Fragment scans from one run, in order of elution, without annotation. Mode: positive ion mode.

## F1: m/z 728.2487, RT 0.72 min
peaks = [(84.0826,20),(129.0989,26),(130.0353,20),(185.0525,26),(199.1121,23),(215.1557,12),(216.1394,21),(244.1369,14),(258.1196,12),(272.1287,14),(408.1464,19),(500.2269,17),(501.2795,14),(550.6584,13),(606.2279,17),(612.0154,12),(614.7284,16),(615.2402,13),(630.2734,21),(631.2689,17),(670.2353,20),(670.7560,42),(679.1367,13),(679.2648,100),(679.7535,18),(680.2563,34),(726.3425,17),(728.2454,42)]

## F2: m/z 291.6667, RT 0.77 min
peaks = [(84.0449,41),(84.0788,28),(111.0903,12),(129.1000,100),(130.1054,17),(131.0772,14),(136.0755,15),(159.0779,13),(165.1370,15),(168.0652,19),(181.1016,15),(189.1233,15),(199.1025,13),(203.1401,12),(213.1229,20),(215.1389,79),(216.1449,12),(223.0800,16),(224.1097,16),(227.1193,13),(237.1517,13),(241.1342,14),(242.0776,17),(245.0802,15),(254.1533,14),(260.1490,26),(263.1078,17),(283.1476,25)]

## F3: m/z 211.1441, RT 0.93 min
peaks = [(112.0858,6),(114.0869,8),(117.1031,11),(125.0668,4),(125.9874,12),(138.1305,12),(152.0133,7),(154.0793,20),(156.9583,9),(166.0831,6),(168.0803,6),(211.1455,100)]

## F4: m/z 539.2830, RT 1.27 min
peaks = [(84.0713,11),(86.0389,9),(127.0867,30),(153.0146,8),(155.0813,44),(171.0744,7),(189.1084,8),(195.1166,6),(215.1399,26),(228.0793,7),(230.0656,7),(267.1384,8),(268.1467,8),(322.1118,7),(325.1518,21),(385.2121,34),(386.2073,12),(404.0926,7),(406.8554,7),(409.9001,8),(436.4861,9),(442.4856,8),(453.9948,9),(482.0408,9),(502.2419,7),(512.0884,7),(521.2981,8),(539.2856,100)]

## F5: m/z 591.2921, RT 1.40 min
peaks = [(84.0417,9),(84.0824,14),(86.0957,9),(102.0516,10),(110.0706,19),(129.0988,9),(133.0650,10),(178.1431,11),(185.0944,14),(223.1534,30),(224.1606,15),(240.1359,19),(251.1490,9),(260.0724,9),(301.0547,12),(317.1246,11),(327.1057,9),(332.1476,18),(333.1445,24),(338.1322,10),(351.0954,12),(361.1984,15),(408.2323,11),(424.7094,10),(503.7597,15),(522.7434,9),(588.1554,10),(591.2974,100)]

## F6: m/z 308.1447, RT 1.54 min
peaks = [(84.0469,21),(102.0475,10),(104.0538,19),(114.0521,7),(129.1017,100),(133.0255,7),(150.0501,10),(159.0870,10),(179.9873,7),(181.0379,12),(181.0920,7),(191.1175,9),(205.1003,12),(211.1181,25),(222.1258,9),(233.0078,9),(233.1315,9),(240.1309,17),(241.1454,10),(255.1073,15),(258.8588,5),(275.1531,11),(279.1464,10),(280.9828,9),(283.1106,9),(284.1402,24),(286.1560,11),(291.1786,11)]

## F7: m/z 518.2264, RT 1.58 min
peaks = [(102.0571,13),(104.0514,34),(105.0546,13),(116.0678,43),(143.0779,9),(155.0818,13),(171.0773,12),(173.0945,61),(183.0791,12),(187.1094,42),(201.0868,79),(211.0720,14),(272.1243,10),(303.9666,10),(305.0847,10),(314.1162,32),(318.1483,12),(332.1264,100),(333.1529,9),(334.1339,19),(357.1620,10),(375.1621,13),(391.1954,10),(403.1682,65),(502.2632,10),(515.2112,9),(515.2673,13),(518.2330,11)]

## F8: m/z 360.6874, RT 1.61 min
peaks = [(84.0424,9),(84.0784,9),(85.0813,4),(86.0960,5),(110.0704,46),(116.0699,100),(117.0736,9),(129.1020,43),(157.0997,6),(166.0614,7),(176.1189,8),(178.1340,4),(181.0592,5),(199.0736,5),(223.1560,6),(234.1147,4),(235.1222,4),(239.1462,6),(244.1319,3),(251.1453,5),(253.1286,9),(289.1599,44),(290.1604,5),(303.1606,12),(321.1206,5),(329.6829,4),(351.6859,11),(360.6862,81)]

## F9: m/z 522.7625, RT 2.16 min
peaks = [(84.0782,20),(86.0945,48),(116.0727,30),(120.0826,21),(127.0836,18),(153.0646,13),(171.0792,15),(187.1074,73),(231.0213,13),(260.1299,25),(301.2088,12),(317.1547,12),(332.1422,44),(333.1331,13),(348.0749,12),(356.1776,14),(357.1779,100),(371.6921,18),(387.1763,15),(400.1823,14),(416.2122,19),(426.7267,19),(440.2287,23),(457.2566,18),(462.8509,15),(479.1904,14),(494.2408,13),(498.9918,14)]

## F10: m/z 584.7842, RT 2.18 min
peaks = [(86.0576,14),(86.0960,12),(110.0725,8),(120.0791,6),(143.0801,15),(155.0877,6),(171.0769,25),(171.1145,6),(172.1133,6),(197.1025,5),(200.1023,5),(200.1426,7),(208.1063,5),(229.1508,7),(256.1641,8),(260.1234,100),(261.1216,9),(282.1526,5),(299.1421,6),(310.1366,5),(336.1213,7),(357.1730,9),(399.6786,5),(401.1579,5),(468.2064,5),(515.7766,5),(540.2605,10),(584.7863,17)]

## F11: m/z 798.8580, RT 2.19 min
peaks = [(97.0274,13),(143.0826,29),(143.1160,19),(155.0781,14),(171.0762,58),(171.1059,13),(173.0606,14),(188.1015,14),(242.1538,23),(254.1149,19),(272.1335,22),(284.1585,15),(341.1929,17),(414.1976,15),(444.1704,19),(551.7473,34),(552.2496,24),(632.7831,48),(633.2791,22),(637.3140,16),(713.8074,57),(714.3073,38),(714.8057,14),(717.8383,44),(718.3344,51),(718.8328,16),(796.3874,18),(798.8604,100)]

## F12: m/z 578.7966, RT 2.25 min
peaks = [(86.0557,13),(86.0986,15),(110.0699,29),(120.0807,27),(129.1013,25),(139.0877,21),(155.0818,15),(171.0790,14),(194.1249,15),(198.1281,23),(209.0935,22),(216.0923,14),(217.1235,63),(218.1176,18),(226.1158,37),(227.1088,17),(245.1312,26),(314.1719,27),(331.1642,16),(332.1623,17),(355.1779,13),(428.2132,19),(429.2160,13),(505.7785,13),(569.7965,14),(575.2832,19),(576.2880,45),(578.7903,100)]

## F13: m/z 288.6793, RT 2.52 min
peaks = [(80.0471,3),(83.0586,3),(86.0948,21),(93.0445,3),(103.0518,4),(106.0398,3),(107.0608,3),(110.0707,100),(111.0749,7),(116.0700,69),(117.0717,8),(143.1174,3),(153.0755,4),(178.1339,21),(179.1367,5),(181.1032,3),(181.1304,3),(183.1451,6),(185.1262,3),(206.1288,5),(211.1460,4),(223.1550,46),(224.1527,9),(245.1258,3),(251.1496,40),(252.1548,6),(270.1108,3),(274.1087,3)]

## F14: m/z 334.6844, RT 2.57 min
peaks = [(86.0953,50),(88.0384,4),(103.0559,4),(120.0795,14),(125.0681,9),(141.1018,13),(143.1170,11),(156.1015,18),(166.0841,10),(167.0851,13),(177.1026,22),(178.1067,6),(183.1506,9),(184.1111,8),(195.0742,7),(201.1246,100),(202.1225,11),(205.0972,6),(212.1033,40),(213.1087,4),(229.1195,8),(229.1556,54),(230.1165,5),(230.1520,5),(264.1239,5),(292.1295,5),(309.1427,4),(326.1697,4)]

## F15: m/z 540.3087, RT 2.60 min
peaks = [(86.0962,25),(98.0579,4),(116.0700,4),(119.0777,5),(126.0550,7),(127.0876,5),(141.1017,14),(155.0798,4),(155.1177,12),(183.1131,6),(183.1510,14),(195.1156,4),(200.1394,58),(201.1447,6),(211.1450,12),(215.1395,100),(216.1408,11),(228.1332,17),(308.1920,14),(310.6656,4),(316.1829,11),(356.1196,5),(359.2019,4),(373.7126,5),(409.2421,5),(417.7421,7),(426.7464,4),(537.3009,8)]

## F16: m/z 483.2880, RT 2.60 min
peaks = [(84.0430,15),(84.0789,9),(86.0970,18),(115.0883,5),(125.0815,5),(126.0526,9),(133.0618,9),(178.1087,5),(183.1503,36),(184.1097,6),(195.1152,10),(211.1499,21),(215.1401,100),(216.1428,9),(229.1535,13),(242.1116,5),(268.1677,6),(308.1965,18),(316.1811,11),(316.6973,6),(351.1488,5),(365.2230,8),(368.2266,6),(409.2126,10),(409.2462,10),(415.7477,5),(417.7481,13),(421.2949,5)]

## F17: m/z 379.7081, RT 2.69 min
peaks = [(84.0435,27),(102.0535,32),(118.0840,35),(120.0785,23),(131.0449,11),(131.9911,13),(133.9484,14),(141.1075,12),(143.1157,13),(146.0979,11),(154.0788,14),(171.1145,14),(199.1075,49),(217.1319,69),(225.0576,12),(227.0962,22),(229.1137,47),(245.1244,47),(247.1056,11),(268.1564,18),(271.0975,18),(289.0644,13),(298.1779,12),(308.1686,12),(326.1698,20),(337.1044,13),(344.1825,44),(378.1965,100)]

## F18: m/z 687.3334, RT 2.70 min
peaks = [(120.0794,8),(157.0989,5),(167.0806,7),(171.0787,3),(184.1104,4),(185.0929,5),(189.0868,5),(195.0766,3),(207.1133,4),(212.1053,12),(217.0823,18),(218.0857,4),(229.1561,100),(230.1569,13),(235.1066,4),(288.1196,12),(309.1455,4),(343.1987,4),(440.2527,30),(441.2515,12),(534.2212,6),(535.2662,9),(535.7634,5),(553.3374,4),(570.7933,4),(573.2581,3),(647.3096,3),(678.8163,6)]

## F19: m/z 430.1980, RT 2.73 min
peaks = [(90.0322,9),(153.0078,10),(155.0603,10),(168.1239,13),(170.0599,15),(182.0777,11),(183.0935,10),(198.1056,13),(226.1062,10),(229.1563,9),(235.0551,10),(241.0807,10),(268.0429,12),(268.1308,11),(270.1258,15),(310.1606,10),(310.7578,12),(347.0270,11),(347.1236,10),(349.1605,10),(357.1722,12),(366.1736,10),(379.6679,11),(380.6625,33),(381.6758,13),(415.2301,11),(420.1917,12),(430.1955,100)]

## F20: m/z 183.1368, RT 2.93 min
peaks = [(74.9497,6),(111.9527,7),(113.9674,6),(114.9322,5),(119.0802,7),(122.0567,8),(127.1288,4),(129.0075,8),(130.9637,4),(131.0093,6),(138.0539,8),(140.9637,5),(141.9680,6),(151.0046,5),(156.1409,12),(157.1401,5),(159.9663,18),(165.1625,6),(166.1044,4),(183.1373,100)]

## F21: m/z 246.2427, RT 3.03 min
peaks = [(87.0394,2),(88.0723,6),(97.1001,3),(99.0481,3),(106.0860,6),(113.0634,4),(118.0431,2),(120.0792,7),(127.0361,2),(134.9710,2),(140.9803,2),(144.9556,3),(145.0171,3),(154.0730,6),(172.1126,2),(172.9851,2),(175.0014,2),(177.0465,3),(187.1056,3),(189.0245,2),(189.0463,2),(191.9405,3),(197.1236,2),(228.2281,3),(246.2455,100)]

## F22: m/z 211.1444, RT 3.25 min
peaks = [(86.0982,6),(88.9063,6),(98.0572,23),(110.0585,4),(117.9905,6),(125.9879,6),(136.9923,7),(138.1261,16),(149.9435,10),(150.0304,7),(154.0713,6),(155.0738,8),(161.0703,9),(183.1474,12),(191.9448,8),(194.0993,6),(195.1550,8),(203.1263,6),(211.1468,100)]

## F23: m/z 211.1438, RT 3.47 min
peaks = [(83.0453,4),(86.0947,9),(98.0606,6),(125.1098,5),(138.1288,6),(146.9957,6),(154.0730,12),(158.9722,6),(168.8987,5),(183.1519,7),(185.1746,10),(207.1033,6),(211.1471,100)]

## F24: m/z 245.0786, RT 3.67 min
peaks = [(98.9718,7),(120.0830,18),(137.0797,6),(186.0430,8),(197.0080,4),(226.1800,4),(226.2217,6),(230.1065,6),(245.0806,100)]

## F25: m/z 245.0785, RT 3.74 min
peaks = [(88.0624,7),(120.0792,28),(133.1058,7),(154.0765,8),(171.0948,7),(186.1365,4),(197.0779,7),(217.1040,7),(226.1770,5),(240.9140,5),(245.0767,100)]

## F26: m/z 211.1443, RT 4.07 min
peaks = [(86.0958,24),(97.0276,7),(98.0584,4),(117.0674,5),(136.9976,4),(149.0587,7),(151.0035,4),(160.0954,6),(166.0706,5),(170.9109,4),(177.9814,6),(183.1459,4),(191.0077,5),(192.9995,4),(193.0179,3),(194.9938,4),(195.0345,3),(211.1471,100)]

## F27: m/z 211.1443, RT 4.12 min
peaks = [(86.0773,7),(86.0954,25),(97.0382,4),(104.0290,10),(112.9733,11),(127.0859,11),(128.9863,6),(129.9323,6),(130.9909,7),(131.9290,6),(131.9482,5),(140.1462,4),(151.0699,7),(154.0794,7),(166.1200,4),(168.9762,6),(183.1468,16),(194.1051,6),(211.1474,100)]

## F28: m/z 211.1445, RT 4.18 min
peaks = [(74.9348,11),(86.0936,17),(97.9919,7),(114.0936,9),(127.0883,11),(138.1324,14),(154.0734,23),(167.0076,12),(180.0129,10),(183.1525,15),(184.1410,5),(199.0846,8),(211.1455,100)]

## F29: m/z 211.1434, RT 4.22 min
peaks = [(84.9584,6),(86.0984,15),(138.1229,2),(143.9960,4),(150.9975,4),(154.0749,11),(167.1654,5),(183.1488,8),(185.1601,11),(187.1171,8),(189.0728,3),(211.1462,100)]

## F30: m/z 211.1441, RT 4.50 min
peaks = [(99.0647,4),(117.9992,6),(133.9975,5),(139.1351,9),(154.0716,13),(182.9941,5),(183.1467,15),(211.1465,100)]

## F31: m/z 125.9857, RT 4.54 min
peaks = [(84.9595,100),(102.9696,5),(115.9350,10)]

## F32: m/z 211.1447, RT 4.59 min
peaks = [(98.0610,12),(115.9626,6),(154.0791,8),(155.0896,12),(155.1587,11),(158.9970,9),(209.1730,8),(211.1455,100)]

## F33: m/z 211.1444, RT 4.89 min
peaks = [(81.0697,8),(84.9581,9),(98.0591,30),(130.9298,11),(140.1491,15),(145.0222,5),(174.0838,8),(211.1474,100)]

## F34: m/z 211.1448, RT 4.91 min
peaks = [(84.0733,10),(88.9494,8),(113.0711,18),(151.9818,11),(155.1584,9),(169.0802,5),(170.9095,9),(179.9214,13),(183.1492,7),(185.0909,8),(211.1463,100)]

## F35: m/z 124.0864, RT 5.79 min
peaks = [(84.9538,7),(88.0155,11),(99.9468,10),(115.9616,12),(124.0842,100)]

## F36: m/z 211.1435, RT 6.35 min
peaks = [(86.0964,6),(98.0640,8),(125.9644,6),(126.1240,12),(138.1389,8),(171.1140,6),(202.0166,9),(211.1458,100)]

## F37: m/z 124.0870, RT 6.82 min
peaks = [(83.0371,11),(95.0507,10),(106.0730,15),(107.0601,25),(115.9667,6),(124.0849,100)]

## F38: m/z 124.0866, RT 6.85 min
peaks = [(123.0545,9),(123.0891,7),(124.0407,6),(124.0863,100)]

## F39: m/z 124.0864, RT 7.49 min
peaks = [(115.9633,5),(124.0859,100)]

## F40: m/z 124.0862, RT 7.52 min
peaks = [(115.9651,4),(124.0863,100)]

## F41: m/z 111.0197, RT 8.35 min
peaks = [(78.9979,46),(83.9960,8),(88.0040,100),(89.0041,10),(96.0695,8),(97.0086,44),(98.0030,14),(98.1225,4),(100.0151,13),(102.9607,6),(106.0138,33),(109.0242,8)]

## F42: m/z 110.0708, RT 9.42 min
peaks = [(78.9997,22),(88.0045,64),(97.0090,41),(98.0044,17),(98.9958,8),(106.0157,9),(110.0692,100)]

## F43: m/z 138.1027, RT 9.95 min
peaks = [(81.0438,8),(95.0599,8),(96.0554,6),(97.0883,8),(98.0785,10),(99.0870,6),(121.0790,4),(138.0996,100)]

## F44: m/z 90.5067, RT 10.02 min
peaks = [(77.9976,55),(78.9977,39),(83.9961,19),(87.0059,100),(88.0038,91),(89.0002,15)]

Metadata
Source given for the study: Homo sapiens
Acquired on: maXis
Preparation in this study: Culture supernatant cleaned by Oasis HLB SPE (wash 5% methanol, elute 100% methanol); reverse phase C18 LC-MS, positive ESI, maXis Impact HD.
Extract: SPE, 100% methanol elution
Strain: Streptococcus parasanguinis CC87K
Medium: brain heart infusion broth
Material: culture supernatant
Method: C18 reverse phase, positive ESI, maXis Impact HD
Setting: aerobic
Study: HMP cultures full set
MassIVE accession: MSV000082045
